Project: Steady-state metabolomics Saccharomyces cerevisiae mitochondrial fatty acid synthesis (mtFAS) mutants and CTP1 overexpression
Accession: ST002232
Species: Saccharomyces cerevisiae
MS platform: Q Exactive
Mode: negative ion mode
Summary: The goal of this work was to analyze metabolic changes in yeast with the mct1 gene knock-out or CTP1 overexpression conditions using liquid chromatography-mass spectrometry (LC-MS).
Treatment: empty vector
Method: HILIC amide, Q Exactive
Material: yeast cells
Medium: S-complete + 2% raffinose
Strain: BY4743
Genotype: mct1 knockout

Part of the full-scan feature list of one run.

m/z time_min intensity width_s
88.041 9.67 1.2e8 2
117.020 9.71 1.2e8 3
73.029 9.71 3.0e7 2
88.040 9.72 1.5e8 2
187.109 9.72 8.5e7 3
147.030 9.73 3.2e7 3
117.020 9.75 1.2e8 1
73.029 9.75 3.1e7 1
187.109 9.75 8.9e7 2
88.041 9.79 2.5e8 2
88.040 9.83 2.8e8 4
147.030 9.83 1.3e8 3
129.020 9.83 8.7e7 3
88.041 9.87 2.0e8 3
88.041 9.89 1.8e8 2
117.020 9.89 4.7e7 2
88.041 9.93 1.5e8 1
147.030 9.93 8.5e7 2
88.041 9.94 1.1e8 2
88.041 9.96 1.2e8 1
106.041 9.98 2.6e7 1
147.030 9.99 1.6e8 1
129.020 9.99 1.0e8 1
117.020 9.99 4.1e7 2
118.051 10.00 1.5e8 2
88.041 10.00 6.4e7 1
88.041 10.03 6.5e7 3
118.051 10.04 1.5e8 3
106.041 10.05 3.3e7 1
118.051 10.09 1.9e8 2
147.030 10.09 7.4e7 2
88.041 10.09 4.5e7 3
74.025 10.09 3.0e7 2
129.020 10.10 5.0e7 5
106.041 10.12 3.7e7 1
118.051 10.16 1.6e8 1
147.030 10.16 4.0e7 1
74.025 10.16 2.7e7 1
118.051 10.20 1.4e8 1
147.030 10.20 4.1e7 1
129.020 10.20 3.4e7 2
106.041 10.44 7.1e7 1
133.015 10.44 7.0e7 1
133.014 10.47 1.5e8 1
115.004 10.47 4.1e7 1
106.041 10.55 6.9e7 2
133.014 10.56 2.9e8 1
115.004 10.57 7.7e7 2
74.025 10.57 4.6e7 4
275.022 10.57 3.1e7 1
74.025 10.60 4.7e7 3
133.015 10.62 3.7e8 1
115.004 10.62 1.1e8 2
275.022 10.63 6.3e7 1
308.992 10.63 4.6e7 1
133.015 10.65 2.7e8 1
74.025 10.65 4.0e7 1
275.022 10.65 2.7e7 1
106.041 10.66 6.2e7 2
275.022 10.67 9.7e7 1
115.004 10.67 8.3e7 2
308.992 10.67 8.1e7 2
290.981 10.67 4.6e7 2
386.969 10.67 3.8e7 2
275.022 10.74 4.3e7 1
146.046 10.75 1.6e8 5
133.015 10.77 2.0e8 2
290.981 10.77 4.3e7 1
290.981 10.80 5.4e7 2
275.022 10.80 3.0e7 1
290.981 10.83 9.8e7 1
275.022 10.83 3.5e7 1
308.992 10.83 3.1e7 1
106.041 10.87 3.8e7 1
146.046 10.87 5.1e8 3
290.981 10.89 1.1e8 1
308.992 10.89 3.2e7 1
290.981 10.90 9.8e7 1
308.992 10.90 2.7e7 1
106.041 10.91 6.2e7 1
696.144 10.92 2.6e7 2
664.118 10.93 5.2e7 3
133.015 10.96 2.0e8 1
145.062 10.96 8.1e7 2
290.981 10.96 3.5e7 1
106.041 11.00 6.2e7 2
146.046 11.01 9.6e8 3
102.056 11.01 1.7e8 8
664.118 11.01 4.6e7 1
128.039 11.01 3.8e7 11
696.144 11.01 3.7e7 2
129.039 11.01 2.7e7 11
382.100 11.02 5.3e7 2
382.100 11.04 5.7e7 3
88.041 11.05 3.0e7 2
128.036 11.06 5.0e8 12
290.981 11.07 2.7e7 3
106.041 11.08 3.5e7 1
306.076 11.11 2.6e7 5
88.041 11.14 7.4e7 1
131.046 11.16 3.1e7 2
88.041 11.17 1.3e8 1
104.036 11.17 3.0e7 16
88.041 11.18 8.0e7 1
106.041 11.18 4.2e7 2
88.041 11.21 1.6e8 4
115.004 11.21 8.1e7 8
131.047 11.21 3.2e7 9
106.041 11.25 4.5e7 2
132.030 11.27 9.2e8 7
88.041 11.27 1.5e8 6
114.020 11.27 2.9e7 12
132.034 11.32 8.5e7 1
175.036 11.32 1.8e8 2
106.041 11.35 4.0e7 2
106.041 11.39 4.8e7 1
132.030 11.41 6.1e8 2
175.036 11.41 1.3e8 1
88.041 11.41 8.6e7 5
133.014 11.41 5.8e7 1
106.041 11.46 5.2e7 1
88.041 11.48 5.5e7 7
106.041 11.52 4.5e7 1
133.015 11.57 4.9e7 1
154.063 11.70 9.8e7 3
96.960 11.75 1.3e8 3
106.041 11.75 5.6e7 1
133.015 11.77 3.5e7 3
96.960 11.79 3.5e8 2
106.041 11.81 4.0e7 1
96.961 11.82 5.2e8 1
98.956 11.87 3.7e7 2
96.960 11.89 9.1e8 2
106.041 11.90 2.5e7 1
179.056 11.91 2.7e7 10
96.960 11.92 1.1e9 1
96.961 11.95 7.3e8 1
96.960 11.95 1.2e9 2
96.960 11.99 1.5e9 3
232.883 11.99 2.1e8 5
504.730 11.99 3.7e7 4
308.795 11.99 2.8e7 3
96.961 12.01 9.9e8 1
194.928 12.02 9.3e7 5
96.960 12.05 1.6e9 1
98.956 12.05 6.7e7 1
96.960 12.06 1.6e9 1
96.961 12.08 1.7e9 1
194.928 12.08 1.2e8 3
308.795 12.08 3.7e7 3
406.762 12.08 2.8e7 3
96.960 12.09 1.7e9 2
640.653 12.09 3.1e7 3
368.806 12.09 2.9e7 3
96.961 12.11 1.5e9 1
96.960 12.13 1.8e9 1
232.883 12.13 2.6e8 1
98.956 12.13 6.9e7 4
504.730 12.13 4.6e7 1
308.795 12.13 3.8e7 1
640.653 12.13 3.1e7 1
406.762 12.13 2.8e7 1
368.806 12.13 2.8e7 1
640.653 12.15 3.2e7 2
96.961 12.18 8.3e8 1
96.960 12.20 1.9e9 2
232.883 12.20 2.6e8 2
194.928 12.20 1.1e8 2
98.956 12.20 7.1e7 3
308.795 12.20 4.1e7 2
504.730 12.20 3.9e7 2
406.762 12.20 3.0e7 2
640.653 12.20 2.5e7 2
96.960 12.23 1.6e9 1
96.960 12.24 1.9e9 1
96.961 12.25 6.6e8 1
98.956 12.25 3.6e7 2
96.960 12.27 1.8e9 1
504.730 12.29 3.1e7 3
96.960 12.30 2.2e9 1
194.928 12.30 1.9e8 3
232.883 12.30 1.8e8 4
444.023 12.30 5.5e7 3
606.074 12.30 4.7e7 2
368.806 12.30 2.7e7 3
346.055 12.32 6.4e7 3
420.996 12.32 4.5e7 1
96.960 12.33 1.5e9 1
96.961 12.34 1.4e9 2
565.048 12.34 5.7e7 1
420.996 12.34 5.2e7 1
323.028 12.34 4.3e7 1
565.048 12.37 7.3e7 1
420.996 12.37 5.6e7 1
323.028 12.37 5.4e7 1
346.055 12.37 4.3e7 1
96.960 12.41 3.0e8 2
323.028 12.41 4.4e7 2
565.048 12.41 4.0e7 2
78.959 12.41 2.8e7 1
346.056 12.41 4.4e7 2
439.075 12.41 3.1e7 2
78.959 12.44 8.7e7 1
96.970 12.45 9.9e7 1
78.959 12.45 3.0e7 1
96.970 12.46 8.7e7 1
78.959 12.47 6.7e7 1
540.054 12.48 4.7e7 2
575.019 12.48 3.4e7 2
559.045 12.48 3.1e7 2
96.960 12.48 2.0e8 3
96.970 12.48 1.5e8 2
78.959 12.48 8.5e7 1
89.025 12.49 2.6e7 2
78.959 12.51 8.2e7 1
176.936 12.52 3.3e7 3
96.970 12.54 1.7e8 1
101.025 12.54 5.9e7 3
78.959 12.55 1.1e8 1
89.025 12.55 6.6e7 2
113.025 12.55 4.1e7 1
143.035 12.55 2.7e7 1
71.014 12.55 2.6e7 1
101.025 12.57 4.4e7 2
221.067 12.59 2.0e8 5
179.056 12.59 1.7e8 5
341.109 12.59 1.2e8 5
89.025 12.59 7.5e7 2
101.025 12.59 7.2e7 4
161.046 12.59 4.9e7 5
323.098 12.59 3.3e7 5
439.086 12.60 1.2e9 3
601.139 12.60 3.2e7 3
377.085 12.60 2.5e7 4
259.022 12.60 9.8e7 4
96.970 12.61 9.8e7 3
89.025 12.62 5.5e7 3
96.970 12.64 1.1e8 1
78.959 12.64 5.6e7 1
470.151 12.69 8.2e7 2
78.959 12.69 6.0e7 3
362.051 12.69 3.9e7 2
426.022 12.72 4.0e7 1
96.970 12.75 9.0e7 4
78.959 12.75 6.5e7 2
259.022 12.77 1.4e8 4
191.020 12.79 1.6e8 7
78.959 12.79 6.4e7 2
111.009 12.79 5.5e7 7
78.959 12.83 3.1e7 2
763.191 12.84 3.2e7 4
96.970 12.85 3.2e7 1
503.162 12.89 3.3e9 3
601.139 12.89 6.1e8 4
563.183 12.89 2.6e8 4
549.167 12.89 1.8e8 4
539.138 12.89 5.2e7 4
506.169 12.89 2.5e7 3
632.204 12.89 2.5e7 3
505.167 12.91 1.6e8 4
1007.331 12.91 1.2e8 3
341.109 12.94 2.8e7 1
1008.335 12.95 4.4e7 2
128.036 12.96 3.5e7 1
601.139 12.97 5.6e8 2
1007.331 12.97 1.1e8 2
425.080 12.97 6.2e7 3
96.970 12.98 2.6e7 1
221.067 12.99 2.7e7 2
338.988 13.01 9.7e7 7
128.036 13.03 4.9e7 30
78.959 13.03 2.6e7 3
221.060 13.04 5.7e7 5
191.020 13.05 1.2e8 5
111.009 13.05 4.1e7 8
96.970 13.05 3.3e7 3
601.139 13.12 6.9e7 2
78.959 13.12 3.0e7 3
504.165 13.12 2.6e7 5
96.970 13.13 3.3e7 2
96.970 13.17 2.8e7 2
101.025 13.39 3.3e7 7
191.020 13.54 5.4e7 3
664.231 13.95 2.8e7 4
191.020 14.30 3.9e7 6
191.020 14.50 3.1e7 4
191.020 15.29 5.2e7 18
469.204 15.36 5.4e7 13
173.105 15.42 2.9e8 11
131.083 15.42 1.9e8 11
145.098 15.47 1.3e9 5
146.102 15.48 7.3e7 12
145.098 15.53 1.2e9 4
191.020 15.78 3.8e7 14
191.020 16.01 5.1e7 8
191.020 16.37 3.0e7 1
191.020 16.43 3.7e7 1
191.020 16.79 2.7e7 7
191.020 17.01 2.9e7 4
191.020 17.13 2.7e7 3
191.020 17.61 2.7e7 2
